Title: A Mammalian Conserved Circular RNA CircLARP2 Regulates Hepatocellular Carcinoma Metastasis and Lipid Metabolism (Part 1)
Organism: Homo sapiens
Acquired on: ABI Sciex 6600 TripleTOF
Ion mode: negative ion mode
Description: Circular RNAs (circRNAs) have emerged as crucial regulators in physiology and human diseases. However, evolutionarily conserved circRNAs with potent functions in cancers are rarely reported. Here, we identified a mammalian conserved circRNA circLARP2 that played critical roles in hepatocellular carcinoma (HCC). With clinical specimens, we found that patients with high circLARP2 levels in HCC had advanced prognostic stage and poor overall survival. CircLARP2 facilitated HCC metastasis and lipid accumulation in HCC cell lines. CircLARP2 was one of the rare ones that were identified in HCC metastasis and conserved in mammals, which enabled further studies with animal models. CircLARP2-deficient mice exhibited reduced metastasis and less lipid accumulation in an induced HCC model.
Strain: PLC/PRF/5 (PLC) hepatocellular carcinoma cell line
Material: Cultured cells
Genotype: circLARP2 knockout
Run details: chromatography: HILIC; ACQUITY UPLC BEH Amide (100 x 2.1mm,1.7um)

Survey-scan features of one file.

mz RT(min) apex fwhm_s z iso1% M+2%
856.5143 9.54 3.7e5 7 - - -
217.8526 9.54 2.5e5 11 - - -
776.1508 9.56 5.8e5 7 - - -
776.9618 9.56 3.3e5 8 - - -
932.5222 9.56 3.2e5 14 - - -
699.4995 9.56 3.0e5 11 - - -
365.3434 9.56 2.9e5 4 - - -
812.5845 9.56 2.8e5 8 - - -
851.5637 9.56 2.5e5 11 - - -
758.5375 9.57 5.7e5 6 1 69 -
1496.0902 9.57 3.8e5 6 - - -
1566.1169 9.59 1.0e6 6 1 93 49
902.5556 9.59 5.2e5 5 1 54 -
1505.0862 9.59 3.7e5 8 1 93 -
890.5783 9.59 3.4e5 7 - - -
534.4910 9.61 7.8e5 8 1 35 -
818.5742 9.61 6.1e5 10 - - -
1539.1496 9.61 3.7e5 7 1 76 -
1637.1603 9.61 1.8e5 5 - - -
1481.1352 9.62 5.8e5 5 1 99 51
1545.0984 9.62 3.0e5 14 - - -
767.5550 9.64 4.5e5 8 - - -
824.5840 9.64 3.8e5 17 - - -
902.5976 9.64 2.5e5 4 - - -
1629.1190 9.64 2.5e5 7 - - -
803.0002 9.66 5.4e5 14 1 62 -
780.5794 9.66 4.7e5 10 1 62 -
1454.1690 9.66 4.4e5 4 1 86 -
749.2127 9.66 2.7e5 6 - - -
848.5474 9.66 2.4e5 7 - - -
1477.1183 9.66 2.4e5 5 - - -
904.6082 9.66 2.1e5 10 - - -
792.5320 9.66 2.0e5 9 - - -
784.5529 9.67 7.2e5 8 1 74 -
817.5715 9.67 7.2e5 8 - - -
1618.1473 9.67 6.5e5 7 1 133 -
1449.1500 9.67 3.6e5 5 1 100 -
536.5066 9.67 2.8e5 5 - - -
217.8491 9.67 2.6e5 18 - - -
1564.1413 9.67 1.7e5 10 - - -
